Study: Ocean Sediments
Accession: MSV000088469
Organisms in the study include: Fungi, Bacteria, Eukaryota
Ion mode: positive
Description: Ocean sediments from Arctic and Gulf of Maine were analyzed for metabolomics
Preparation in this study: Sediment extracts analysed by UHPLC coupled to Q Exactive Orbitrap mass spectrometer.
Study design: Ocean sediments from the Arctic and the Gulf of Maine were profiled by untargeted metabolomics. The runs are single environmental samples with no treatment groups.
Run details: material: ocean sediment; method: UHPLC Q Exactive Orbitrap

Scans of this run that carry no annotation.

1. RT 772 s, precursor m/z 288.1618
m/z          I
106.0655     22
117.0700     6
151.0576     8
167.0727     16
168.0803     8
180.0808     24
181.0860     17
182.0965     100
183.1044     128
190.0320     9
196.1124     6
197.1075     25
270.0949     13
273.1389     7
288.1621     999

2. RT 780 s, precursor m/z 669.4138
m/z          I
94.0395      36
107.0465     31
109.0264     54
119.0463     30
122.0341     62
134.0703     240
177.0887     539
192.1120     57
207.0991     44
224.1013     27
259.1306     64
261.1461     144
273.1461     999
274.1541     114
287.1255     93
287.1617     80
302.1487     286
339.1932     93
353.2083     281
365.2087     31
381.2039     134
382.2114     645
396.2264     177
431.2564     30
447.2500     60
462.2753     33
485.2432     38
669.4069     488

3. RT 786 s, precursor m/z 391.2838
m/z          I
79.0548      142
81.0705      252
91.0548      190
93.0704      186
95.0861      255
105.0703     174
107.0859     180
109.1015     169
119.0858     209
121.1015     182
125.0963     159
131.0856     183
133.1012     164
135.1169     152
145.1012     153
147.1169     121
149.0235     166
149.0961     130
159.1171     160
161.1325     134
173.1326     114
175.1482     114
187.1482     111
201.1638     137
281.2262     157
299.2368     306
350.1447     114
391.2824     999

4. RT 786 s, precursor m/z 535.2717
m/z          I
79.0548      17
83.0498      27
85.0291      15
93.0706      15
95.0498      16
105.0703     709
106.0736     235
111.0444     23
119.0494     89
120.0525     29
121.0650     26
249.1122     49
250.1155     37
405.2074     53
419.2267     53
420.2307     29
433.1934     43
433.2469     14
434.2474     48
435.2541     137
447.2155     114
461.2342     22
463.2855     17
490.2307     28
506.2319     25
507.2762     108
535.2707     999

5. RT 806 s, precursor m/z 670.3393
m/z          I
81.0704      524
91.0548      381
93.0703      438
94.0394      362
95.0858      361
105.0699     695
107.0858     619
109.1016     361
135.1166     399
147.8573     366
149.0960     590
151.1117     344
174.9721     379
177.0890     556
261.1458     830
262.1508     502
265.1394     362
290.1477     471
291.1516     368
291.1965     349
417.2957     514
435.3100     838
444.9370     351
485.2922     465
486.2933     879
597.2369     999
612.3736     490
626.4392     417

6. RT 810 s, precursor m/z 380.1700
m/z          I
81.0341      250
81.0704      282
88.0399      681
89.0603      238
93.0704      999
95.0497      282
95.0861      581
123.0808     556
135.0806     545
137.0595     236
138.0187     742
138.0914     394
156.0291     427
170.0448     332
179.0703     387
200.0915     241
202.1073     684
216.1229     279
218.1176     911
234.1123     328
236.1279     313
246.1126     314
248.0919     335
256.1180     233
305.1385     366
334.1644     476
362.1593     543
380.1677     775

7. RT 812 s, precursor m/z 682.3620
m/z          I
83.0498      224
84.0531      57
91.0550      27
93.0700      21
105.0705     25
141.0699     32
147.1166     134
148.1200     95
163.0155     29
227.0474     27
239.0468     57
240.0501     36
337.0233     231
338.0277     187
339.0276     133
393.0844     75
394.0887     74
395.0909     76
470.1197     56
471.1226     74
525.1784     29
526.1816     142
527.1864     237
582.2453     199
583.2494     707
638.3100     111
639.3118     999
664.2709     23

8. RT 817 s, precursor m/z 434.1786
m/z          I
81.0703      13
95.0860      11
109.1014     12
137.0710     34
152.0082     41
178.0837     57
194.0549     12
196.0947     13
205.0836     556
224.0894     172
233.0782     25
251.0887     47
252.0842     85
374.1584     14
389.1908     34
434.1787     999

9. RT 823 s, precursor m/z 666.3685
m/z          I
143.0858     27
147.1169     76
161.0966     21
165.0312     525
213.0683     43
241.0624     100
269.1295     37
279.1157     23
297.1247     145
353.1876     349
565.2466     107
621.3106     999
649.3054     22
666.3669     50

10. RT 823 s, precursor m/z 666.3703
m/z          I
83.0499      30
98.9847      22
143.0861     24
147.1170     77
165.0312     502
183.0420     21
213.0674     46
241.0628     83
269.1305     36
297.1248     118
353.1876     304
433.1554     47
565.2487     102
621.3107     999
666.3699     32

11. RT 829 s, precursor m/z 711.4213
m/z          I
122.0341     60
134.0703     225
177.0887     617
192.1120     60
207.0989     42
248.1378     74
259.1302     56
261.1461     95
273.1461     999
274.1536     110
287.1252     58
287.1618     47
302.1486     176
339.1941     49
353.2091     234
356.1956     128
365.2084     43
381.2037     185
382.2115     444
385.1454     41
396.2271     243
441.2108     58
497.2723     84
498.2743     69
554.3389     45
610.4020     80
666.4645     72
711.4221     259

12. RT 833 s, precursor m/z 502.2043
m/z          I
81.0708      31
83.0863      13
88.0401      12
89.0607      15
93.0707      18
95.0858      32
97.0655      16
105.0704     14
107.0861     14
109.1020     24
110.0218     11
119.0859     17
121.1015     14
131.0860     12
145.1021     28
159.1166     42
173.0843     17
178.0841     72
187.0736     29
212.1077     14
222.0745     34
224.0893     334
243.0631     39
275.1248     47
374.2467     16
383.2237     40
439.3207     21
502.2054     999

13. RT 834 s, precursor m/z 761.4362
m/z          I
79.0548      24
81.0704      42
89.0604      23
93.0706      33
95.0859      34
101.0714     999
101.1077     49
107.0857     41
109.0651     23
109.1016     36
123.0418     21
123.1169     29
125.0961     21
127.0727     27
131.0859     20
133.1012     25
635.9926     20
701.4521     254
713.4308     22
717.4538     23
719.4703     20
731.4460     45
745.4526     166

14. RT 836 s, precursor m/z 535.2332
m/z          I
95.0859      29
109.1014     21
123.0421     20
417.2023     28
418.2062     21
433.1946     21
447.1644     28
448.2168     30
449.2208     20
461.1844     72
462.1938     20
463.2426     43
465.2243     24
475.1607     20
475.2106     30
476.2116     102
489.1826     28
491.2353     201
493.2640     79
504.2049     119
509.2442     61
517.2200     32
519.2294     999

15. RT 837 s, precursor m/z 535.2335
m/z          I
95.0859      22
417.2002     26
432.2221     20
433.1947     20
447.1661     29
447.2542     27
448.2219     30
461.1828     61
462.1874     22
463.2435     55
465.2155     23
475.2081     30
476.2123     81
489.1822     24
490.2400     29
491.2350     191
493.2609     44
504.2058     130
509.2447     53
517.2215     25
519.2296     999

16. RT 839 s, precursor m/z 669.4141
m/z          I
81.0705      21
94.0394      429
95.0861      25
107.0471     389
177.0887     95
178.0961     83
193.0834     48
263.1246     53
264.1330     999
503.2876     30
569.5879     27
669.4160     366

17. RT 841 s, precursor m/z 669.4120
m/z          I
81.0706      20
94.0394      525
107.0471     447
107.0859     18
109.0268     37
109.1019     24
121.1015     20
122.0334     31
123.0420     30
126.0292     32
134.0706     29
177.0889     136
178.0966     76
191.1055     40
193.0852     18
263.1259     49
264.1331     898
322.0584     18
483.2882     18
501.2828     49
502.2845     123
503.2875     185
569.5815     32
577.3474     25
587.3452     22
639.4011     28
669.4133     999

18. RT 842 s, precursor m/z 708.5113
m/z          I
147.1167     27
251.0465     49
327.0777     622
383.1402     481
439.2029     617
495.2656     999
551.3281     432
607.3907     689
663.4529     575

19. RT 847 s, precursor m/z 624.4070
m/z          I
81.0705      43
95.0859      64
105.0701     33
109.1020     32
121.1013     37
434.2407     23
459.2138     25
461.2301     55
462.2367     34
473.1964     26
474.1905     106
475.2432     37
488.2481     86
489.2217     49
506.2662     41
516.2473     45
518.2604     111
518.3356     57
532.3441     52
534.2576     115
561.2458     51
562.2528     999
564.2681     96
566.3563     49
574.2513     63
592.2594     27
606.2770     30
624.4064     835

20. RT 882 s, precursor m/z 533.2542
m/z          I
443.2173     28
444.2283     25
446.2428     26
458.2414     36
463.2468     29
473.1918     83
473.2633     42
474.2408     22
487.2028     80
488.2120     41
489.2628     58
501.2239     41
502.2304     180
503.2376     23
507.2726     69
515.2411     23
517.2538     999
520.2400     27

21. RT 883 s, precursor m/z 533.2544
m/z          I
443.2160     33
444.2271     28
446.2422     29
458.2400     33
463.2453     30
473.1901     81
473.2620     49
475.2455     22
487.2019     101
488.2100     39
489.2598     59
501.2208     46
502.2283     196
503.2347     20
507.2691     70
515.2444     23
517.2518     999
520.2390     25

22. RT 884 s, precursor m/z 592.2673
m/z          I
116.0710     13
417.2085     16
432.2319     9
433.2388     47
444.1949     19
445.1970     31
446.2097     13
459.2177     431
460.2252     159
461.2340     57
473.2342     21
476.2571     12
486.2365     11
487.2450     18
491.2429     28
492.2524     16
501.2285     9
504.2491     67
505.2236     19
517.2216     24
519.2394     79
520.2434     16
532.2447     65
533.2548     290
549.2490     17
560.2355     31
577.2454     34
592.2675     999

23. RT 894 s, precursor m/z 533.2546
m/z          I
95.0860      34
109.1017     23
172.1154     40
443.2120     22
446.2372     25
458.2371     28
463.2430     24
473.1873     67
473.2581     41
487.2057     89
488.2103     30
489.2596     51
501.2192     43
502.2274     187
503.2328     27
505.2242     109
507.2612     69
515.2468     21
517.2510     999
520.2362     35

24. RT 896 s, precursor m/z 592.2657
m/z          I
95.0861      8
416.1996     8
417.2078     10
430.2126     17
431.2254     14
432.2303     9
433.2386     15
444.2360     8
445.2384     21
446.2425     22
459.2161     155
460.2145     51
461.2341     22
473.2361     27
474.2384     34
475.2470     14
487.2493     17
488.2533     142
490.2311     12
491.2445     13
504.2501     24
517.2253     13
519.2399     27
532.2426     121
533.2533     117
533.3301     9
577.2437     10
592.2648     999

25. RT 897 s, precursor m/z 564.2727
m/z          I
391.1918     18
392.1993     25
393.2082     24
405.2094     25
406.2157     25
407.2231     268
420.2341     18
421.2388     229
422.2463     95
435.2560     21
447.1716     24
449.2253     31
461.1928     100
462.2007     28
463.2116     45
475.2124     118
476.2187     156
477.2263     125
489.2287     89
493.2605     27
503.2440     16
504.2510     75
507.2361     30
508.2840     44
521.2554     50
532.2466     23
536.2811     38
564.2734     999

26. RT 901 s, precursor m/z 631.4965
m/z          I
170.0367     29
226.0996     48
250.0629     169
282.1612     44
306.1253     350
362.1879     418
418.2507     518
474.3131     999
530.3758     584
537.2256     151
555.2362     44
581.2149     27
586.4387     781
587.2613     40
613.2401     32

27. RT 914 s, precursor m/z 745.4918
m/z          I
237.1097     109
383.2586     23
499.3042     26
585.4142     120
629.4016     67
669.4664     49
701.4576     51
713.4600     999

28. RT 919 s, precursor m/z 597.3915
m/z          I
81.0705      240
93.0703      216
95.0863      225
105.0702     316
107.0859     198
109.1017     265
119.0858     374
121.1015     248
131.0855     215
133.1013     241
145.1013     291
147.0804     223
151.0759     165
157.1011     286
159.1167     176
161.0958     161
165.0912     314
171.1171     184
183.1167     183
221.1539     406
327.0777     160
328.0813     224
384.1431     188
440.2070     312
496.2700     312
552.3286     220
553.2437     285
597.3861     999

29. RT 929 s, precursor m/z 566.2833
m/z          I
90.9772      999
91.9246      24
95.0858      21
158.9642     437
161.0185     103
226.9514     243
292.0936     23
404.1447     24
448.2223     31
450.2377     52
461.2328     29
477.2308     26
478.2300     27
491.2400     21
492.2441     23
493.2208     24
504.2513     22
506.2580     88
507.2636     52
534.2577     165
535.2667     31
566.2859     785

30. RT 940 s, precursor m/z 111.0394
m/z          I
78.9994      25
79.0184      36
83.0497      152
87.0046      42
88.0048      999
97.0100      677
100.0115     172
106.0153     32
